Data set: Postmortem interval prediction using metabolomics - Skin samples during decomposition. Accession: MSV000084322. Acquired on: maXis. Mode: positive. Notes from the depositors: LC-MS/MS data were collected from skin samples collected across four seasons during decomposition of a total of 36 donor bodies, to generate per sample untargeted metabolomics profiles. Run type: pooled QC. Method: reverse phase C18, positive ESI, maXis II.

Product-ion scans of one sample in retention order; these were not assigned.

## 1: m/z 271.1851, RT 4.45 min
Peak m/z | RA
:-: | :-:
171.0965 | 0.024
182.1404 | 0.096
213.1106 | 0.052
227.1230 | 0.107
230.2103 | 0.102
234.0995 | 0.096
253.1201 | 0.059
271.1876 | 1.000

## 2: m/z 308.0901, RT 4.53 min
Peak m/z | RA
:-: | :-:
107.0563 | 0.692
154.0908 | 0.862
188.1647 | 0.846
274.1405 | 1.000
306.1967 | 0.508
306.2090 | 0.739

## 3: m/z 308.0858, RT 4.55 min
Peak m/z | RA
:-: | :-:
215.0672 | 0.575
227.9333 | 1.000
229.0808 | 0.575
289.1827 | 0.414
289.2769 | 0.517
303.1737 | 0.575

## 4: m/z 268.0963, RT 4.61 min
Peak m/z | RA
:-: | :-:
156.0798 | 0.095
175.0882 | 0.060
184.1127 | 0.077
199.0704 | 0.071
212.0843 | 0.075
212.1102 | 0.090
225.1100 | 0.022
233.0815 | 0.089
249.1785 | 0.089
268.0961 | 1.000

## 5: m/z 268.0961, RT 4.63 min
Peak m/z | RA
:-: | :-:
167.1468 | 0.092
184.1061 | 0.198
185.1242 | 0.062
194.1026 | 0.099
212.1149 | 0.097
240.1062 | 0.055
245.0602 | 0.074
249.0572 | 0.082
252.2088 | 0.058
268.0997 | 1.000

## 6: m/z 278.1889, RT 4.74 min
Peak m/z | RA
:-: | :-:
105.0670 | 0.573
115.0603 | 0.551
117.0595 | 0.450
125.1350 | 0.787
126.1003 | 0.865
137.1273 | 0.472
152.0616 | 0.517
178.0816 | 1.000
191.0755 | 0.865
191.1304 | 0.663
192.0901 | 0.584
204.1094 | 0.539
205.1059 | 0.506
233.0381 | 0.562
233.1424 | 0.326
236.1052 | 0.809

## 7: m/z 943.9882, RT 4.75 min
Peak m/z | RA
:-: | :-:
280.8463 | 0.055
292.9800 | 0.039
294.8936 | 0.043
337.0819 | 0.104
337.1108 | 0.085
365.1394 | 0.043
376.0147 | 0.079
406.2321 | 0.066
504.2088 | 0.027
556.9225 | 0.028
606.7984 | 0.025
627.3025 | 0.068
629.3354 | 0.051
884.9457 | 0.037
902.0098 | 0.031
943.9974 | 1.000

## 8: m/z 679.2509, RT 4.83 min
Peak m/z | RA
:-: | :-:
163.0798 | 0.027
336.9947 | 0.051
337.1032 | 0.464
338.1160 | 0.092
365.1337 | 1.000
365.2277 | 0.026
366.0660 | 0.023
366.1407 | 0.251

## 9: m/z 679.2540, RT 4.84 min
Peak m/z | RA
:-: | :-:
261.0510 | 0.041
329.1491 | 0.026
337.1053 | 0.861
338.0707 | 0.051
338.1088 | 0.044
338.1348 | 0.025
339.1056 | 0.033
364.2791 | 0.031
365.1348 | 1.000
366.1276 | 0.182
367.1007 | 0.029
367.1598 | 0.030
369.0508 | 0.026
376.1745 | 0.029
393.9612 | 0.025
413.0154 | 0.035
420.0683 | 0.028
635.3141 | 0.030

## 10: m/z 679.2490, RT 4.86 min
Peak m/z | RA
:-: | :-:
337.0385 | 0.035
337.1057 | 0.499
338.1100 | 0.146
339.1139 | 0.038
365.0515 | 0.042
365.1373 | 1.000
366.0722 | 0.021
366.1427 | 0.280
367.1348 | 0.028

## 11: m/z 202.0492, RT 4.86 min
Peak m/z | RA
:-: | :-:
153.1679 | 0.096
156.0398 | 0.087
158.9747 | 0.087
177.9800 | 0.109
182.0576 | 0.156
202.0466 | 1.000

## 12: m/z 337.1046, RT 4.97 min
Peak m/z | RA
:-: | :-:
280.0903 | 0.006
337.1031 | 1.000

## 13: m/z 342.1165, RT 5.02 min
Peak m/z | RA
:-: | :-:
105.0331 | 0.377
158.0923 | 0.113
163.0723 | 0.682
164.0863 | 0.154
184.1097 | 0.102
212.1041 | 0.217
232.0406 | 0.088
256.0561 | 0.123
256.0934 | 0.098
268.0981 | 1.000
269.1039 | 0.224
270.0891 | 0.145
286.0457 | 0.102
308.0717 | 0.089
322.0923 | 0.095
326.0374 | 0.099
340.0412 | 0.211
342.1155 | 0.184

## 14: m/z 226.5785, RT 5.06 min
Peak m/z | RA
:-: | :-:
184.1014 | 0.910
196.9722 | 0.250
215.0650 | 1.000

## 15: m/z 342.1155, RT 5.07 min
Peak m/z | RA
:-: | :-:
105.0368 | 0.184
158.1002 | 0.056
163.0731 | 1.000
164.0666 | 0.103
164.0850 | 0.087
194.9684 | 0.060
246.9475 | 0.040
283.0173 | 0.059
306.1625 | 0.059
319.1112 | 0.067
339.1250 | 0.064
340.0610 | 0.098
340.1219 | 0.062

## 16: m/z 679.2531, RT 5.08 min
Peak m/z | RA
:-: | :-:
243.0982 | 0.022
336.1200 | 1.000
337.0549 | 0.046
337.1131 | 0.500
338.1063 | 0.098
365.0602 | 0.023
365.1369 | 0.503
366.0865 | 0.024
366.1475 | 0.122
367.1386 | 0.053

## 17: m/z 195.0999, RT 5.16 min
Peak m/z | RA
:-: | :-:
167.0679 | 0.214
172.9702 | 0.159
188.9546 | 0.178
195.0993 | 1.000

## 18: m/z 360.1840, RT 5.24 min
Peak m/z | RA
:-: | :-:
163.0765 | 1.000
163.1917 | 0.056
164.0831 | 0.506
202.0444 | 0.177
259.0496 | 0.112
287.0152 | 0.109
337.2236 | 0.209
339.1915 | 0.056
339.2332 | 0.182
342.7111 | 0.059
357.1774 | 0.138
357.2513 | 0.065

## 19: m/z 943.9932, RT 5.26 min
Peak m/z | RA
:-: | :-:
336.1145 | 0.209
337.1009 | 0.171
390.9422 | 0.125
406.0212 | 0.153
581.0140 | 0.053
598.9973 | 0.106
630.8758 | 0.053
676.6981 | 0.168
759.0444 | 0.122
801.0338 | 0.196
943.9881 | 1.000

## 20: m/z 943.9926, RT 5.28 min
Peak m/z | RA
:-: | :-:
337.0537 | 0.098
337.1019 | 0.144
338.0876 | 0.050
365.1409 | 0.140
407.0559 | 0.052
427.0720 | 0.046
467.9769 | 0.113
480.9686 | 0.100
511.0416 | 0.100
632.9297 | 0.033
640.2129 | 0.079
687.0110 | 0.063
705.0268 | 0.121
740.2358 | 0.054
866.9454 | 0.069
898.9442 | 0.071
942.0049 | 0.081
943.9965 | 1.000

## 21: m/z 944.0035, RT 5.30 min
Peak m/z | RA
:-: | :-:
139.0105 | 0.038
337.0813 | 0.066
356.4358 | 0.079
378.4368 | 0.047
419.0771 | 0.098
628.6301 | 0.116
630.6628 | 0.030
630.9116 | 0.073
664.8218 | 0.048
703.1292 | 0.047
775.2707 | 0.068
800.6454 | 0.073
943.9999 | 1.000

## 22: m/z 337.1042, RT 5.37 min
Peak m/z | RA
:-: | :-:
234.1216 | 0.005
337.1044 | 1.000

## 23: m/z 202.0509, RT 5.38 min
Peak m/z | RA
:-: | :-:
116.0097 | 1.000
197.0141 | 0.317

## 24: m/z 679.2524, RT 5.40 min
Peak m/z | RA
:-: | :-:
134.1143 | 0.023
243.0946 | 0.027
336.1161 | 0.180
336.1541 | 0.036
337.0582 | 0.138
337.1064 | 0.523
338.1035 | 0.118
339.1140 | 0.026
340.9562 | 0.023
365.0230 | 0.040
365.1349 | 1.000
366.0363 | 0.023
366.0818 | 0.037
366.1427 | 0.189
367.1476 | 0.022
367.1611 | 0.024

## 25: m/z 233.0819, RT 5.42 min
Peak m/z | RA
:-: | :-:
105.0392 | 1.000
175.1138 | 0.913
179.0793 | 0.737

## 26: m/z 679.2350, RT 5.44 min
Peak m/z | RA
:-: | :-:
336.1215 | 0.080
336.9904 | 0.023
337.1026 | 0.412
338.1091 | 0.076
339.1117 | 0.024
365.0538 | 0.048
365.1355 | 1.000
366.1390 | 0.217
367.1149 | 0.022
367.1450 | 0.054

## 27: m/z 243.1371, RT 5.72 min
Peak m/z | RA
:-: | :-:
168.1430 | 0.097
183.1138 | 0.127
201.2005 | 0.189
203.0051 | 0.192
203.0386 | 0.122
243.1361 | 1.000

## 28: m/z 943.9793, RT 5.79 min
Peak m/z | RA
:-: | :-:
283.1725 | 0.521
329.0640 | 0.315
454.8776 | 0.562
461.1517 | 0.507
531.2327 | 0.384
579.8459 | 0.384
644.3817 | 0.562
691.4211 | 0.493
919.0920 | 1.000

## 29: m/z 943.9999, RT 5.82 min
Peak m/z | RA
:-: | :-:
300.0047 | 1.000
337.1185 | 0.560
339.2303 | 0.695
342.7988 | 0.797
402.9446 | 0.458
608.9053 | 0.322
665.3739 | 0.661
666.7077 | 0.305
673.1640 | 0.712
818.9127 | 0.678
881.0743 | 0.305
901.6928 | 0.373
916.1177 | 0.543

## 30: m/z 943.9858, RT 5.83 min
Peak m/z | RA
:-: | :-:
168.9147 | 0.069
288.1311 | 0.072
337.0995 | 0.084
337.1354 | 0.078
359.9572 | 0.046
362.9545 | 0.055
365.1476 | 0.051
409.8364 | 0.058
602.2504 | 0.050
626.9324 | 0.062
663.3157 | 0.043
688.2535 | 0.049
769.0463 | 0.072
789.1733 | 0.041
818.9883 | 0.041
877.1522 | 0.024
928.2366 | 0.062
943.9988 | 1.000

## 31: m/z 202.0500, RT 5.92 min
Peak m/z | RA
:-: | :-:
201.1770 | 0.069
202.0089 | 0.125
202.0503 | 1.000

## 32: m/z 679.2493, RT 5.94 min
Peak m/z | RA
:-: | :-:
243.1101 | 0.037
244.1013 | 0.022
336.1074 | 0.032
336.8811 | 0.020
337.0229 | 0.042
337.0477 | 0.064
337.1057 | 0.461
338.0912 | 0.064
338.1132 | 0.065
339.1120 | 0.025
355.1207 | 0.025
365.0486 | 0.023
365.1378 | 1.000
365.2084 | 0.020
366.1371 | 0.199
367.1428 | 0.043

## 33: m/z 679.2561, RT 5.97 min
Peak m/z | RA
:-: | :-:
336.1176 | 0.049
337.1054 | 0.449
338.0275 | 0.026
338.1097 | 0.112
343.0661 | 0.025
365.0202 | 0.063
365.1360 | 1.000
366.1424 | 0.187
367.1320 | 0.107
376.1952 | 0.028
540.7446 | 0.024

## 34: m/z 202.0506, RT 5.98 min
Peak m/z | RA
:-: | :-:
87.0297 | 0.136
162.9672 | 0.194
202.0468 | 1.000

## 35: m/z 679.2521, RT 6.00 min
Peak m/z | RA
:-: | :-:
336.1199 | 0.085
337.0226 | 0.043
337.1071 | 0.453
338.0655 | 0.035
338.1076 | 0.105
349.2029 | 0.021
364.6966 | 0.023
365.0109 | 0.024
365.1351 | 1.000
366.1401 | 0.344
367.1541 | 0.061
552.2213 | 0.021

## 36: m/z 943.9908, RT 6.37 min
Peak m/z | RA
:-: | :-:
264.9228 | 0.102
271.0104 | 0.162
296.9976 | 0.052
338.1070 | 0.046
342.0932 | 0.093
405.0484 | 0.066
416.8834 | 0.075
425.2681 | 0.085
549.3069 | 0.098
595.2200 | 0.075
630.9753 | 0.104
926.7513 | 0.044
943.9856 | 1.000

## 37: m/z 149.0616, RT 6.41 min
Peak m/z | RA
:-: | :-:
104.0065 | 0.306
105.0362 | 1.000
106.0350 | 0.735
106.0786 | 0.265

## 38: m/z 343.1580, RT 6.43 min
Peak m/z | RA
:-: | :-:
105.0363 | 0.250
163.0757 | 1.000
164.0709 | 0.124
165.1060 | 0.090
223.1199 | 0.082
265.2320 | 0.072
289.1642 | 0.137
301.0470 | 0.086
341.1157 | 0.072
341.1897 | 0.090

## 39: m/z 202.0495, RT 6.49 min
Peak m/z | RA
:-: | :-:
202.0473 | 1.000
202.0828 | 0.061
202.1166 | 0.077

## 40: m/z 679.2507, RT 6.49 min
Peak m/z | RA
:-: | :-:
336.1253 | 0.024
337.1046 | 0.483
338.1109 | 0.097
364.9429 | 0.024
365.0280 | 0.026
365.1360 | 1.000
366.0979 | 0.053
366.1360 | 0.189
368.1526 | 0.033
368.9799 | 0.023

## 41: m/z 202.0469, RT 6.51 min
Peak m/z | RA
:-: | :-:
87.0351 | 1.000
107.0533 | 0.771

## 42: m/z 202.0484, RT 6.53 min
Peak m/z | RA
:-: | :-:
87.0307 | 0.139
121.0900 | 0.155
181.0053 | 0.094
202.0462 | 1.000

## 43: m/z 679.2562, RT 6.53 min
Peak m/z | RA
:-: | :-:
243.0989 | 0.022
336.0565 | 0.027
336.8754 | 0.024
337.0464 | 0.038
337.1093 | 0.571
338.0656 | 0.035
338.1088 | 0.168
339.0641 | 0.021
349.0046 | 0.025
362.9248 | 0.035
365.1365 | 1.000
366.0660 | 0.024
366.1426 | 0.213
366.3615 | 0.024
367.1119 | 0.039
368.7070 | 0.025
611.1140 | 0.021

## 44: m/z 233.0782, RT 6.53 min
Peak m/z | RA
:-: | :-:
227.9327 | 0.155
233.0776 | 1.000

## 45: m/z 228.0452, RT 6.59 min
Peak m/z | RA
:-: | :-:
210.1886 | 0.121
211.0862 | 0.111
228.0415 | 1.000

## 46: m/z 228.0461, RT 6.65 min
Peak m/z | RA
:-: | :-:
108.0269 | 0.348
113.1235 | 1.000

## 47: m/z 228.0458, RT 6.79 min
Peak m/z | RA
:-: | :-:
105.0368 | 0.095
186.9043 | 0.092
206.9145 | 0.090
207.0571 | 0.090
228.0475 | 1.000

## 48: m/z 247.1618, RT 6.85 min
Peak m/z | RA
:-: | :-:
124.0820 | 1.000
126.0963 | 0.295
174.1069 | 0.159
189.0974 | 0.256
247.1641 | 0.845

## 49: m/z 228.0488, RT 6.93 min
Peak m/z | RA
:-: | :-:
181.9549 | 1.000
205.9601 | 0.735
216.0596 | 0.532

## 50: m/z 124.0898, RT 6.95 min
Peak m/z | RA
:-: | :-:
123.0897 | 0.124
124.0492 | 0.099
124.0881 | 1.000
124.1989 | 0.050
124.4469 | 0.045

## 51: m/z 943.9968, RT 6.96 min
Peak m/z | RA
:-: | :-:
203.1033 | 0.101
246.0145 | 0.106
337.0805 | 0.108
337.1117 | 0.192
405.0051 | 0.185
416.8910 | 0.048
473.0423 | 0.070
485.0910 | 0.087
595.9780 | 0.084
599.0307 | 0.082
877.9408 | 0.070
941.4462 | 0.084
943.9915 | 1.000

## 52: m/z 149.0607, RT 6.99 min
Peak m/z | RA
:-: | :-:
99.1246 | 1.000

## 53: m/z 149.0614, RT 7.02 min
Peak m/z | RA
:-: | :-:
133.0556 | 0.253
149.0591 | 1.000

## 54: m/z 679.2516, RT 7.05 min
Peak m/z | RA
:-: | :-:
281.1197 | 0.026
292.0814 | 0.023
336.1295 | 0.034
337.1031 | 0.724
338.0832 | 0.062
338.1147 | 0.117
338.2247 | 0.030
362.0505 | 0.031
365.0570 | 0.069
365.1329 | 1.000
365.8174 | 0.024
366.0046 | 0.026
366.1372 | 0.338
367.1127 | 0.024
367.1483 | 0.064
367.2367 | 0.026

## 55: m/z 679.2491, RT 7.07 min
Peak m/z | RA
:-: | :-:
158.9673 | 0.023
228.8507 | 0.021
308.9163 | 0.023
336.9617 | 0.025
337.0251 | 0.033
337.1004 | 0.596
337.1828 | 0.025
338.0290 | 0.035
338.1085 | 0.134
352.9188 | 0.023
365.0575 | 0.073
365.1356 | 1.000
366.1408 | 0.208
367.1302 | 0.048
616.2154 | 0.027
677.4080 | 0.021

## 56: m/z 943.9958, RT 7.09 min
Peak m/z | RA
:-: | :-:
258.1254 | 0.071
337.0290 | 0.060
365.0449 | 0.182
426.3190 | 0.064
520.9512 | 0.075
668.0038 | 0.082
931.1031 | 0.057
933.1625 | 0.039
944.0043 | 1.000

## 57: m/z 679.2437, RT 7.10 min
Peak m/z | RA
:-: | :-:
337.1036 | 0.432
338.1093 | 0.115
365.0458 | 0.021
365.1354 | 1.000
366.1355 | 0.205
367.1434 | 0.028

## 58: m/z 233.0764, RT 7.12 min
Peak m/z | RA
:-: | :-:
175.0381 | 1.000
208.9668 | 0.254

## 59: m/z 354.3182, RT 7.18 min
Peak m/z | RA
:-: | :-:
80.9809 | 0.107
145.0998 | 0.175
226.9518 | 0.411
231.1381 | 0.366
296.3096 | 0.165
304.1080 | 0.188
313.2610 | 0.110
314.2913 | 0.117
319.0043 | 0.168
331.3036 | 1.000
332.2745 | 0.110
332.3092 | 0.314
333.3101 | 0.275
338.1778 | 0.123
338.3479 | 0.100
338.6932 | 0.087
349.2997 | 0.197
354.3209 | 0.534

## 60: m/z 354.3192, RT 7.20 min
Peak m/z | RA
:-: | :-:
147.1191 | 0.201
164.9213 | 0.183
222.0543 | 0.120
237.0848 | 0.141
243.2322 | 0.060
261.2296 | 0.127
288.8922 | 0.123
295.2859 | 0.246
313.2921 | 0.176
315.2889 | 0.049
331.3046 | 0.887
332.2774 | 0.085
332.2887 | 0.148
332.6606 | 0.063
349.3093 | 0.180
350.3293 | 0.176
354.3152 | 1.000
